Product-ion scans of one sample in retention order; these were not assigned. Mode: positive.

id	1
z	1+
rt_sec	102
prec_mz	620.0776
mass/charge           I
   312.0389          64
   294.0277          53
   272.0442          53
   254.0335          51
   237.0282          80
   219.0175         100
   177.0093          41
   173.0124          45
   158.9988          40
    98.9770          38
$$$$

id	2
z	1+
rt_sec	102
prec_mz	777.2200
mass/charge           I
   242.0658          20
   225.0631          11
   224.0553         100
   212.0553          33
   196.0604          63
   195.0484           9
   194.0447          96
   181.0372          11
   166.0499          95
   163.0390          35
$$$$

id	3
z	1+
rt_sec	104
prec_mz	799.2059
mass/charge           I
   427.1035          20
   426.1002         100
   396.0887          15
   266.9866           9
   231.0473          48
   209.9877           9
   203.0556          15
   191.0580          16
   185.0421          79
   166.0521          11
$$$$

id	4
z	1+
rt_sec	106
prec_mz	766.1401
mass/charge           I
   397.0922          20
   396.0898          96
   231.0513          64
   231.0143          13
   212.0553          22
   203.0530          17
   195.0514          15
   194.0446          52
   185.0419         100
   166.0499          56
$$$$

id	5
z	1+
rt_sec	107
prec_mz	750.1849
mass/charge           I
   397.0934          16
   396.0901          88
   379.0947           7
   377.0843          23
   231.0473          67
   203.0525          21
   194.0477          15
   186.0486           7
   185.0421         100
   166.0521          13
$$$$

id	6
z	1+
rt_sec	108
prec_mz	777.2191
mass/charge           I
   242.0656          26
   225.0588          12
   224.0553         100
   212.0553          35
   196.0604          57
   195.0483          10
   194.0447          90
   181.0369          10
   167.0533           8
   166.0499          79
$$$$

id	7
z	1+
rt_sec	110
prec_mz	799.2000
mass/charge           I
   427.1033          21
   427.0215           5
   426.1004         100
   396.0897          13
   266.9868           5
   231.0475          38
   209.9851           6
   203.0527          14
   191.0579          10
   185.0420          63
$$$$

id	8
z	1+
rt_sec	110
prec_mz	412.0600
mass/charge           I
   382.8136           8
   272.0494          11
   254.0366          11
   203.0520          48
   185.0421         100
   177.0548          46
   176.0335          15
   163.0408          13
   145.0293          12
    87.0450           9
$$$$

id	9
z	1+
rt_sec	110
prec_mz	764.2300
mass/charge           I
   396.0902          19
   231.0478          13
   213.0585           8
   212.0553          68
   195.0482          11
   194.0448         100
   185.0419          20
   167.0533           7
   166.0499          90
    85.0298           4
$$$$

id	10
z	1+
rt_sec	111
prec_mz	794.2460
mass/charge           I
   426.0998           9
   243.0694           6
   242.0657          46
   225.0591          12
   224.0552         100
   212.0553          13
   196.0604          63
   194.0448          18
   181.0368          12
   166.0498          19
$$$$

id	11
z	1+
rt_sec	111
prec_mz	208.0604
mass/charge           I
   208.0636          62
   193.0371          35
   183.0525          18
   180.0654         100
   178.0497          68
   166.0500          41
   165.0420          27
   163.0262          14
   137.0472          25
   131.0873          15
$$$$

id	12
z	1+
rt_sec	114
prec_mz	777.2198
mass/charge           I
   242.0658          24
   225.0586          13
   224.0552         100
   212.0553          43
   196.0604          62
   195.0484          10
   194.0448          99
   181.0368          13
   167.0532           8
   166.0499          84
$$$$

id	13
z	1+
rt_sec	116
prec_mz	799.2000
mass/charge           I
   427.1029          22
   426.1005         100
   396.0906          15
   266.9868           6
   231.0475          52
   209.9845           7
   203.0524          17
   191.0552          14
   186.0487           7
   185.0421          80
$$$$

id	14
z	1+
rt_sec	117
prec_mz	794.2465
mass/charge           I
   243.0691           6
   242.0657          52
   225.0588          13
   224.0552         100
   212.0552          12
   197.0638           7
   196.0604          59
   194.0449          17
   181.0369          12
   166.0499          16
$$$$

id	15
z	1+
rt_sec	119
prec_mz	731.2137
mass/charge           I
   231.0117           2
   212.0554           7
   197.0640           3
   196.0605          29
   195.0487           2
   194.0449          18
   179.0534          11
   178.0499         100
   166.0499          17
   150.0550          10
$$$$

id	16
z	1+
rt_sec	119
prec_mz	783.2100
mass/charge           I
   426.1002          22
   411.2176           6
   411.1677          12
   411.1157          23
   410.1054         100
   381.0975          12
   380.0948          63
   248.0530          19
   231.0472          12
   185.0420          24
$$$$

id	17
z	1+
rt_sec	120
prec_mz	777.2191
mass/charge           I
   242.0656          21
   225.0590          13
   224.0552         100
   212.0553          34
   196.0604          66
   195.0484          11
   194.0448          99
   181.0368          13
   167.0533           9
   166.0499          88
$$$$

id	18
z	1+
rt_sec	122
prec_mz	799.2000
mass/charge           I
   427.1037          21
   426.1004         100
   396.0899          15
   232.0511           4
   231.0474          47
   209.9850           4
   203.0526          17
   191.0552          15
   186.0456           5
   185.0420          76
$$$$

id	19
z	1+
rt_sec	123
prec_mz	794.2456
mass/charge           I
   243.0690           6
   242.0657          53
   225.0589          13
   224.0553         100
   212.0553          12
   197.0638           6
   196.0604          60
   194.0448          19
   181.0368          10
   166.0498          17
$$$$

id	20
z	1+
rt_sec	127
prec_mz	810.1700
mass/charge           I
   427.1032          20
   426.1006         100
   231.0475          30
   224.0579           6
   203.0556          14
   196.0632           7
   191.0558          15
   185.0421          62
   177.0547          19
   145.0298           3
$$$$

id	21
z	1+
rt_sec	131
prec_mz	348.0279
mass/charge           I
   307.0008          17
   265.9745          33
   255.9900          51
   239.9955          44
   237.9792          22
   221.9845          18
   212.0007          21
   209.9847         100
   181.9898          45
   151.9793          16
$$$$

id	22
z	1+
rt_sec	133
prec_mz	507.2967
mass/charge           I
   507.2965         100
   476.2646           6
   266.0894           8
   265.0858          36
   243.2175           9
   212.1759           7
   155.1179          18
   120.0576           6
   119.0494           8
   112.1124           6
$$$$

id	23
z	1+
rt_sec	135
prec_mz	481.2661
mass/charge           I
   481.2613         100
   289.0408           2
   210.0879           5
   209.0806          15
   181.0858           5
   177.0549           6
   153.0931           2
   149.0596           7
   125.0610           2
   121.0662           3
$$$$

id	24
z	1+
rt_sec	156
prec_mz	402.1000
mass/charge           I
   212.0591           5
   201.0577           8
   195.0482          12
   194.0447         100
   177.0546           9
   167.0560           4
   166.0499          37
   127.0406           4
   110.0604           7
    95.0506           4
$$$$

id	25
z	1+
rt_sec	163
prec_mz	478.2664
mass/charge           I
   317.0655         100
   300.0908          27
   283.1578          22
   272.0961          33
   209.0843          27
   181.0865           8
   177.0566          25
   155.0719           7
   149.0609          10
    85.0296          11
$$$$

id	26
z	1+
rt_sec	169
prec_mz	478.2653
mass/charge           I
   318.0744          15
   317.0653         100
   302.0437           3
   300.0917          13
   272.0912          28
   237.0799           8
   209.0828           3
   177.0565           4
    85.0298           7
    81.0349           2
$$$$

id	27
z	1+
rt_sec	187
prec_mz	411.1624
mass/charge           I
   411.1624         100
   301.1398           4
   227.9120           3
   202.1102           4
   141.1384           4
   123.1180           8
   117.0558           6
    81.0712           4
$$$$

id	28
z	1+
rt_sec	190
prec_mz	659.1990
mass/charge           I
   498.1516           9
   497.1479          27
   333.0895           2
   332.0844          21
   331.0811         100
   331.0444           5
   330.0736           2
   329.0650          10
   316.0627           4
   315.0555           5
$$$$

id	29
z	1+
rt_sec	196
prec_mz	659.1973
mass/charge           I
   498.1475           6
   497.1433          16
   333.0935           4
   332.0845          19
   331.0809         100
   331.0261           3
   329.0644           7
   316.0626           3
   315.0549           5
   151.0409           3
$$$$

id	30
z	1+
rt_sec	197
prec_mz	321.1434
mass/charge           I
   321.1424         100
   299.0596           8
   221.0584          25
   203.0461          14
   202.1075          42
   146.9837          88
   145.0511          21
   143.0942          33
   123.1170          34
    81.0711          21
$$$$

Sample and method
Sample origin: Zea mays
Acquired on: Q-Exactive
This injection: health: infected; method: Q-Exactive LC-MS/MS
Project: 3D-Maize I
